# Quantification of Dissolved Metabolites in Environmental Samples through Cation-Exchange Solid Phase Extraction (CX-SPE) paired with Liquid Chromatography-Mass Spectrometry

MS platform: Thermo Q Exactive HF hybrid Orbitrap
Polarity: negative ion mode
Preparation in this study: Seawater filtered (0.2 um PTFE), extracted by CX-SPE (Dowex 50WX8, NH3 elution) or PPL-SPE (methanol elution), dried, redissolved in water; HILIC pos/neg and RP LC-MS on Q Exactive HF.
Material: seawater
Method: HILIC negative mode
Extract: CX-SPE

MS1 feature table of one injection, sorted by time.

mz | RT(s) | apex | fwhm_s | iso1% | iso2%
134.072 | 493 | 1.3e5 | 6 | - | -
173.083 | 493 | 1.3e5 | 11 | - | -
108.056 | 493 | 1.2e5 | 12 | - | -
135.067 | 493 | 1.2e5 | 4 | - | -
179.056 | 493 | 4.7e4 | 3 | - | -
199.007 | 493 | 4.1e4 | 14 | - | -
167.053 | 494 | 1.5e5 | 12 | - | -
244.029 | 494 | 5.3e4 | 9 | - | -
141.001 | 495 | 1.4e5 | 99 | - | -
227.093 | 495 | 1.0e5 | 76 | - | -
265.148 | 495 | 4.3e4 | 5 | - | -
190.002 | 496 | 1.4e5 | 14 | - | -
196.065 | 497 | 1.1e5 | 74 | - | -
227.105 | 497 | 8.9e4 | 29 | - | -
158.072 | 497 | 6.1e4 | 15 | - | -
204.089 | 497 | 5.3e4 | 39 | - | -
159.030 | 497 | 3.9e4 | 15 | - | -
189.983 | 498 | 1.1e5 | 14 | - | -
212.132 | 498 | 7.0e4 | 57 | - | -
305.013 | 498 | 5.0e4 | 22 | - | -
151.062 | 498 | 4.9e4 | 12 | - | -
150.030 | 498 | 4.2e4 | 26 | - | -
163.896 | 499 | 7.6e4 | 8 | - | -
253.884 | 499 | 5.6e4 | 8 | - | -
61.017 | 500 | 9.0e4 | 9 | - | -
165.894 | 500 | 7.8e4 | 9 | - | -
182.825 | 500 | 6.4e4 | 7 | - | -
178.054 | 500 | 4.8e4 | 53 | - | -
332.860 | 501 | 1.7e5 | 11 | - | -
290.007 | 501 | 9.8e4 | 12 | - | -
301.889 | 501 | 6.9e4 | 9 | - | -
191.094 | 501 | 6.5e4 | 18 | - | -
61.027 | 501 | 6.3e4 | 28 | - | -
94.996 | 501 | 5.0e4 | 37 | - | -
303.887 | 501 | 5.0e4 | 9 | - | -
208.042 | 501 | 4.5e4 | 53 | - | -
207.050 | 501 | 4.2e4 | 32 | - | -
92.032 | 501 | 4.2e4 | 11 | - | -
154.061 | 501 | 4.2e4 | 18 | - | -
169.849 | 501 | 4.0e4 | 12 | - | -
330.862 | 502 | 1.5e5 | 11 | - | -
255.882 | 502 | 5.9e4 | 11 | - | -
292.005 | 503 | 7.9e4 | 11 | - | -
118.040 | 504 | 2.6e5 | 10 | - | -
190.073 | 504 | 9.9e4 | 11 | - | -
116.024 | 504 | 9.2e4 | 4 | - | -
378.146 | 504 | 6.5e4 | 30 | - | -
178.815 | 504 | 6.1e4 | 14 | - | -
222.765 | 504 | 5.2e4 | 9 | - | -
95.060 | 504 | 4.9e4 | 20 | - | -
257.240 | 504 | 4.4e4 | 6 | - | -
104.024 | 504 | 4.3e4 | 5 | - | -
122.071 | 504 | 4.5e4 | 23 | - | -
84.027 | 504 | 4.0e4 | 31 | - | -
330.992 | 505 | 1.4e5 | 14 | 22 | -
94.963 | 506 | 4.6e4 | 23 | - | -
377.984 | 506 | 4.5e4 | 13 | - | -
175.986 | 507 | 5.9e4 | 9 | - | -
149.060 | 507 | 4.2e4 | 12 | - | -
116.071 | 508 | 7.0e4 | 17 | - | -
272.019 | 509 | 1.4e5 | 85 | - | -
292.892 | 509 | 5.4e4 | 16 | - | -
152.035 | 510 | 5.9e4 | 39 | - | -
124.121 | 511 | 2.4e5 | 12 | - | -
216.497 | 511 | 1.1e5 | 15 | - | -
185.012 | 511 | 5.2e4 | 11 | - | -
287.912 | 511 | 4.6e4 | 21 | - | -
146.045 | 515 | 5.4e4 | 20 | - | -
216.099 | 516 | 5.6e4 | 17 | - | -
151.025 | 518 | 9.1e4 | 10 | - | -
174.962 | 518 | 5.7e4 | 17 | - | -
216.005 | 518 | 4.8e4 | 12 | - | -
61.027 | 519 | 5.4e4 | 20 | - | -
182.994 | 519 | 5.1e4 | 32 | - | -
234.042 | 519 | 4.7e4 | 50 | - | -
250.037 | 520 | 2.4e5 | 241 | - | -
187.062 | 520 | 2.4e5 | 9 | - | -
201.078 | 520 | 1.9e5 | 8 | - | -
174.078 | 520 | 1.9e5 | 5 | - | -
185.083 | 520 | 1.9e5 | 8 | - | -
184.062 | 520 | 1.8e5 | 9 | - | -
160.051 | 520 | 1.8e5 | 8 | - | -
228.089 | 520 | 1.4e5 | 10 | - | -
193.073 | 520 | 1.4e5 | 7 | - | -
188.094 | 520 | 1.2e5 | 7 | - | -
228.070 | 520 | 1.1e5 | 9 | - | -
140.046 | 520 | 1.0e5 | 14 | - | -
88.987 | 520 | 1.0e5 | 6 | - | -
164.082 | 520 | 9.6e4 | 5 | - | -
243.100 | 520 | 9.5e4 | 12 | - | -
229.085 | 520 | 8.1e4 | 6 | - | -
180.077 | 520 | 8.0e4 | 9 | - | -
242.105 | 520 | 7.8e4 | 7 | - | -
176.057 | 520 | 7.1e4 | 10 | - | -
182.047 | 520 | 7.0e4 | 10 | - | -
123.067 | 520 | 6.7e4 | 13 | - | -
240.089 | 520 | 6.4e4 | 7 | - | -
162.030 | 520 | 5.6e4 | 14 | - | -
215.068 | 520 | 5.0e4 | 16 | - | -
227.997 | 520 | 5.0e4 | 14 | - | -
231.088 | 520 | 4.8e4 | 13 | - | -
129.060 | 520 | 4.0e4 | 11 | - | -
124.051 | 521 | 3.1e5 | 9 | - | -
172.991 | 521 | 3.0e5 | 4 | - | -
202.073 | 521 | 2.9e5 | 4 | - | -
160.062 | 521 | 2.8e5 | 4 | - | -
177.078 | 521 | 2.8e5 | 8 | - | -
108.056 | 521 | 2.6e5 | 5 | - | -
144.056 | 521 | 2.5e5 | 7 | - | -
198.078 | 521 | 2.4e5 | 8 | - | -
146.072 | 521 | 2.4e5 | 7 | - | -
172.062 | 521 | 2.4e5 | 7 | - | -
138.066 | 521 | 2.3e5 | 10 | - | -
97.040 | 521 | 2.3e5 | 5 | - | -
134.071 | 521 | 2.3e5 | 4 | - | -
149.046 | 521 | 2.2e5 | 7 | - | -
225.089 | 521 | 2.2e5 | 7 | - | -
110.035 | 521 | 2.2e5 | 21 | - | -
216.089 | 521 | 2.1e5 | 5 | - | -
161.046 | 521 | 2.0e5 | 5 | - | -
119.024 | 521 | 1.9e5 | 7 | - | -
156.996 | 521 | 1.9e5 | 7 | - | -
190.073 | 521 | 1.9e5 | 7 | - | -
133.040 | 521 | 1.8e5 | 7 | - | -
84.019 | 521 | 1.7e5 | 4 | - | -
111.019 | 521 | 1.6e5 | 8 | - | -
152.046 | 521 | 1.6e5 | 5 | - | -
151.062 | 521 | 1.6e5 | 4 | - | -
93.008 | 521 | 1.6e5 | 8 | - | -
137.035 | 521 | 1.6e5 | 8 | - | -
161.083 | 521 | 1.5e5 | 7 | - | -
72.992 | 521 | 1.4e5 | 8 | - | -
96.056 | 521 | 1.4e5 | 14 | - | -
135.056 | 521 | 1.4e5 | 8 | - | -
210.079 | 521 | 1.4e5 | 10 | - | -
191.094 | 521 | 1.3e5 | 6 | - | -
183.067 | 521 | 1.3e5 | 7 | - | -
113.035 | 521 | 1.3e5 | 15 | - | -
191.057 | 521 | 1.3e5 | 4 | - | -
164.046 | 521 | 1.2e5 | 6 | - | -
116.024 | 521 | 1.2e5 | 8 | - | -
174.067 | 521 | 1.2e5 | 7 | - | -
104.024 | 521 | 1.2e5 | 5 | - | -
146.035 | 521 | 1.2e5 | 10 | - | -
139.051 | 521 | 1.2e5 | 5 | - | -
88.003 | 521 | 1.1e5 | 5 | - | -
162.078 | 521 | 1.1e5 | 10 | - | -
146.965 | 521 | 1.1e5 | 56 | - | -
165.078 | 521 | 1.1e5 | 10 | - | -
203.093 | 521 | 1.1e5 | 9 | - | -
158.072 | 521 | 1.1e5 | 7 | - | -
158.046 | 521 | 1.1e5 | 7 | - | -
110.071 | 521 | 1.1e5 | 8 | - | -
204.089 | 521 | 1.1e5 | 9 | - | -
176.082 | 521 | 1.1e5 | 7 | - | -
224.094 | 521 | 9.5e4 | 5 | - | -
188.057 | 521 | 9.4e4 | 10 | - | -
94.004 | 521 | 9.2e4 | 11 | - | -
151.051 | 521 | 9.1e4 | 6 | - | -
241.085 | 521 | 8.8e4 | 6 | - | -
138.030 | 521 | 8.8e4 | 10 | - | -
112.040 | 521 | 8.5e4 | 4 | - | -
210.041 | 521 | 8.4e4 | 13 | - | -
239.105 | 521 | 8.4e4 | 10 | - | -
99.055 | 521 | 8.3e4 | 11 | - | -
89.023 | 521 | 8.3e4 | 42 | - | -
87.019 | 521 | 8.3e4 | 9 | - | -
215.093 | 521 | 8.2e4 | 8 | - | -
137.046 | 521 | 7.9e4 | 9 | - | -
244.084 | 521 | 7.6e4 | 6 | - | -
237.090 | 521 | 7.3e4 | 9 | - | -
217.073 | 521 | 7.2e4 | 8 | - | -
117.019 | 521 | 6.9e4 | 9 | - | -
123.019 | 521 | 6.4e4 | 10 | - | -
172.051 | 521 | 6.2e4 | 6 | - | -
153.030 | 521 | 5.9e4 | 11 | - | -
226.073 | 521 | 5.7e4 | 7 | - | -
126.030 | 521 | 5.7e4 | 8 | - | -
203.057 | 521 | 5.4e4 | 9 | - | -
243.088 | 521 | 5.3e4 | 76 | - | -
168.077 | 521 | 5.3e4 | 8 | - | -
108.032 | 521 | 5.2e4 | 6 | - | -
112.014 | 521 | 5.1e4 | 7 | - | -
124.001 | 521 | 4.5e4 | 70 | - | -
108.044 | 521 | 4.4e4 | 16 | - | -
94.997 | 522 | 4.8e4 | 40 | - | -
183.992 | 523 | 1.1e5 | 11 | - | -
115.029 | 523 | 4.5e4 | 10 | - | -
200.986 | 524 | 2.1e5 | 14 | - | -
61.005 | 524 | 4.8e4 | 8 | - | -
166.014 | 524 | 4.7e4 | 77 | - | -
227.057 | 524 | 4.2e4 | 84 | - | -
119.060 | 525 | 1.3e5 | 7 | - | -
89.013 | 525 | 1.2e5 | 7 | - | -
156.056 | 525 | 1.0e5 | 9 | - | -
211.074 | 525 | 9.2e4 | 13 | - | -
95.060 | 525 | 8.8e4 | 10 | - | -
200.057 | 525 | 8.5e4 | 16 | - | -
122.071 | 525 | 7.1e4 | 7 | - | -
177.041 | 525 | 7.1e4 | 10 | - | -
142.040 | 525 | 6.6e4 | 6 | - | -
150.030 | 525 | 6.3e4 | 15 | - | -
61.026 | 525 | 5.4e4 | 10 | - | -
222.078 | 525 | 4.9e4 | 6 | - | -
187.073 | 525 | 4.5e4 | 19 | - | -
107.043 | 526 | 2.9e5 | 19 | - | -
116.034 | 526 | 2.0e5 | 10 | - | -
167.053 | 526 | 1.7e5 | 41 | - | -
125.035 | 526 | 1.3e5 | 10 | - | -
134.071 | 526 | 1.2e5 | 5 | - | -
127.050 | 526 | 1.1e5 | 9 | - | -
227.105 | 526 | 9.0e4 | 13 | - | -
98.035 | 526 | 7.3e4 | 14 | - | -
117.045 | 526 | 6.2e4 | 7 | - | -
93.018 | 526 | 4.9e4 | 16 | - | -
150.042 | 526 | 4.9e4 | 15 | - | -
179.997 | 526 | 4.3e4 | 15 | - | -
152.020 | 527 | 2.9e5 | 11 | 21 | -
153.039 | 527 | 2.0e5 | 13 | - | -
194.940 | 527 | 9.1e4 | 47 | - | -
169.053 | 527 | 8.9e4 | 20 | - | -
169.000 | 527 | 6.6e4 | 6 | - | -
169.992 | 527 | 5.7e4 | 11 | - | -
171.102 | 527 | 5.2e4 | 29 | - | -
136.936 | 527 | 4.7e4 | 108 | - | -
207.066 | 528 | 1.2e5 | 15 | - | -
305.050 | 528 | 9.6e4 | 10 | - | -
212.018 | 528 | 7.1e4 | 85 | - | -
212.134 | 528 | 6.3e4 | 39 | - | -
163.076 | 528 | 5.1e4 | 21 | - | -
260.052 | 528 | 4.0e4 | 12 | - | -
208.042 | 528 | 3.9e4 | 5 | - | -
224.020 | 529 | 7.2e4 | 12 | - | -
202.499 | 529 | 4.0e4 | 14 | - | -
111.019 | 530 | 1.7e5 | 10 | - | -
105.018 | 530 | 1.7e5 | 11 | - | -
221.045 | 530 | 5.2e4 | 18 | - | -
199.961 | 531 | 4.6e4 | 10 | - | -
257.240 | 531 | 4.1e4 | 6 | - | -
217.108 | 532 | 9.3e4 | 21 | - | -
138.985 | 532 | 9.3e4 | 5 | - | -
212.131 | 532 | 6.1e4 | 15 | - | -
311.952 | 533 | 1.2e5 | 9 | - | -
349.075 | 533 | 1.1e5 | 12 | - | -
159.968 | 534 | 1.8e5 | 9 | - | -
82.960 | 534 | 4.5e4 | 26 | - | -
61.116 | 535 | 1.7e5 | 14 | - | -
138.985 | 535 | 1.1e5 | 6 | - | -
389.930 | 535 | 8.1e4 | 9 | - | -
222.964 | 535 | 7.3e4 | 14 | - | -
61.017 | 535 | 7.2e4 | 24 | - | -
61.027 | 535 | 6.5e4 | 16 | - | -
151.062 | 535 | 4.5e4 | 32 | - | -
157.011 | 535 | 4.2e4 | 98 | - | -
149.060 | 535 | 4.0e4 | 16 | - | -
133.065 | 535 | 4.0e4 | 22 | - | -
61.036 | 536 | 7.0e4 | 19 | - | -
379.139 | 536 | 5.3e4 | 10 | - | -
138.983 | 536 | 4.1e4 | 11 | - | -
199.062 | 536 | 3.9e4 | 19 | - | -
113.060 | 538 | 8.9e4 | 18 | - | -
93.972 | 538 | 4.4e4 | 35 | - | -
115.075 | 539 | 1.6e5 | 161 | - | -
207.050 | 539 | 4.3e4 | 12 | - | -
123.970 | 540 | 2.2e5 | 11 | - | -
116.024 | 540 | 1.3e5 | 10 | - | -
269.046 | 540 | 5.9e4 | 12 | - | -
237.090 | 540 | 5.0e4 | 17 | - | -
122.054 | 540 | 4.0e4 | 16 | - | -
182.046 | 540 | 4.0e4 | 17 | - | -
117.045 | 540 | 3.9e4 | 23 | - | -
61.005 | 540 | 3.9e4 | 7 | - | -
99.044 | 541 | 4.2e4 | 8 | - | -
94.962 | 542 | 4.7e4 | 48 | - | -
102.019 | 542 | 4.3e4 | 15 | - | -
180.066 | 543 | 4.0e4 | 13 | - | -
172.069 | 543 | 4.0e4 | 12 | - | -
127.076 | 544 | 1.3e5 | 19 | - | -
230.013 | 544 | 7.1e4 | 11 | - | -
155.946 | 545 | 1.5e5 | 81 | - | -
312.012 | 545 | 7.7e4 | 20 | - | -
146.965 | 545 | 7.3e4 | 18 | - | -
174.954 | 546 | 2.4e5 | 51 | - | -
132.029 | 546 | 1.5e5 | 9 | - | -
162.959 | 546 | 8.6e4 | 71 | - | -
228.932 | 546 | 5.9e4 | 24 | - | -
119.034 | 546 | 5.3e4 | 15 | - | -
66.009 | 546 | 2.7e5 | 7 | - | -
108.019 | 546 | 1.5e5 | 13 | - | -
172.062 | 546 | 1.4e5 | 8 | - | -
94.004 | 546 | 6.2e4 | 11 | - | -
227.105 | 546 | 4.7e4 | 6 | - | -
151.051 | 546 | 4.6e4 | 31 | - | -
148.062 | 546 | 4.5e4 | 6 | - | -
146.054 | 546 | 4.5e4 | 14 | - | -
122.071 | 546 | 4.5e4 | 11 | - | -
79.029 | 546 | 4.4e4 | 12 | - | -
109.051 | 546 | 4.4e4 | 20 | - | -
230.105 | 546 | 4.3e4 | 16 | - | -
115.029 | 546 | 3.9e4 | 6 | - | -
99.019 | 547 | 1.6e5 | 31 | - | -
166.022 | 547 | 5.7e4 | 7 | - | -
174.078 | 547 | 5.4e4 | 8 | - | -
61.001 | 548 | 1.2e5 | 7 | - | -
138.066 | 549 | 1.4e5 | 6 | - | -
76.003 | 549 | 9.6e4 | 13 | - | -
69.008 | 549 | 8.0e4 | 14 | - | -
76.987 | 549 | 7.3e4 | 13 | - | -
72.008 | 549 | 6.9e4 | 144 | - | -
61.036 | 549 | 6.5e4 | 35 | - | -
142.040 | 549 | 4.7e4 | 19 | - | -
141.066 | 549 | 3.9e4 | 5 | - | -
346.872 | 550 | 8.1e4 | 25 | - | -
226.010 | 553 | 8.3e4 | 13 | - | -
61.027 | 553 | 7.4e4 | 10 | - | -
227.102 | 553 | 5.5e4 | 44 | - | -
180.926 | 553 | 4.3e4 | 18 | - | -
132.867 | 554 | 2.2e5 | 12 | - | -
134.864 | 554 | 1.5e5 | 12 | - | -
167.053 | 554 | 1.3e5 | 10 | - | -
171.831 | 554 | 1.2e5 | 10 | - | -
268.902 | 554 | 9.2e4 | 15 | - | -
125.899 | 554 | 7.7e4 | 9 | - | -
289.909 | 554 | 5.8e4 | 11 | - | -
209.934 | 555 | 2.3e5 | 10 | - | -
224.013 | 555 | 2.2e5 | 12 | - | -
134.894 | 555 | 1.9e5 | 9 | - | -
167.836 | 555 | 1.6e5 | 10 | - | -
287.912 | 555 | 1.5e5 | 11 | - | -
93.044 | 555 | 1.4e5 | 15 | - | -
364.890 | 555 | 1.1e5 | 12 | 28 | 54
211.931 | 555 | 8.6e4 | 10 | - | -
136.862 | 555 | 6.4e4 | 15 | - | -
261.135 | 555 | 4.5e4 | 5 | - | -
196.065 | 556 | 2.9e5 | 12 | - | -
92.927 | 556 | 2.5e5 | 9 | - | -
177.981 | 556 | 2.2e5 | 10 | - | -
169.833 | 556 | 2.0e5 | 10 | - | -
98.966 | 556 | 1.9e5 | 9 | - | -
135.029 | 556 | 1.2e5 | 15 | - | -
74.961 | 556 | 1.2e5 | 11 | - | -
212.928 | 556 | 5.5e4 | 10 | - | -
304.016 | 556 | 4.7e4 | 6 | - | -
107.037 | 556 | 3.9e4 | 10 | - | -
140.071 | 557 | 1.9e5 | 184 | - | -
94.924 | 557 | 1.7e5 | 10 | - | -
76.958 | 557 | 6.8e4 | 7 | - | -
348.870 | 558 | 6.7e4 | 28 | - | -
136.891 | 558 | 5.7e4 | 9 | - | -
270.899 | 558 | 5.3e4 | 15 | - | -
149.986 | 558 | 4.1e4 | 8 | - | -
142.040 | 558 | 3.9e4 | 18 | - | -
264.006 | 559 | 3.9e4 | 19 | - | -
257.939 | 560 | 1.5e5 | 17 | - | -
197.020 | 560 | 1.4e5 | 11 | - | -
259.937 | 560 | 4.9e4 | 26 | - | -
235.025 | 560 | 4.6e4 | 7 | - | -
123.901 | 561 | 1.8e5 | 479 | - | -
121.099 | 561 | 1.6e5 | 10 | - | -
125.899 | 561 | 8.4e4 | 33 | - | -
193.073 | 561 | 4.7e4 | 29 | - | -
88.987 | 561 | 4.6e4 | 9 | - | -
229.063 | 561 | 4.1e4 | 15 | - | -
158.072 | 561 | 4.0e4 | 5 | - | -
166.022 | 562 | 6.5e4 | 49 | - | -
132.029 | 563 | 1.3e5 | 11 | - | -
193.050 | 563 | 1.1e5 | 10 | - | -
286.036 | 563 | 4.1e4 | 10 | - | -
149.060 | 564 | 5.0e4 | 18 | - | -
156.066 | 564 | 4.6e4 | 49 | - | -
246.008 | 564 | 4.0e4 | 10 | - | -
167.053 | 564 | 1.3e5 | 21 | - | -
175.062 | 564 | 1.2e5 | 15 | - | -
69.008 | 564 | 6.0e4 | 7 | - | -
94.004 | 564 | 4.8e4 | 6 | - | -
188.057 | 564 | 4.3e4 | 8 | - | -
61.017 | 565 | 7.7e4 | 19 | - | -
473.284 | 565 | 4.5e4 | 66 | - | -
297.154 | 565 | 4.2e4 | 33 | - | -
95.984 | 566 | 4.4e4 | 6 | - | -
61.027 | 567 | 6.4e4 | 13 | - | -
94.997 | 568 | 5.1e4 | 45 | - | -
184.991 | 568 | 4.6e4 | 18 | - | -
99.044 | 569 | 1.2e5 | 21 | - | -
157.011 | 573 | 4.2e4 | 38 | - | -
135.044 | 574 | 2.5e5 | 13 | - | -
61.003 | 575 | 8.7e4 | 8 | - | -
157.086 | 575 | 4.4e4 | 228 | - | -
182.993 | 577 | 6.7e4 | 14 | - | -
107.037 | 577 | 4.1e4 | 14 | - | -
210.078 | 578 | 8.9e4 | 10 | - | -
94.004 | 578 | 6.6e4 | 9 | - | -
158.072 | 578 | 4.8e4 | 12 | - | -
110.035 | 580 | 2.9e5 | 11 | - | -
186.078 | 580 | 2.4e5 | 10 | - | -
66.009 | 580 | 2.3e5 | 8 | - | -
65.997 | 580 | 1.9e5 | 7 | - | -
108.019 | 580 | 1.9e5 | 7 | - | -
177.078 | 580 | 1.6e5 | 9 | - | -
144.056 | 580 | 1.5e5 | 14 | - | -
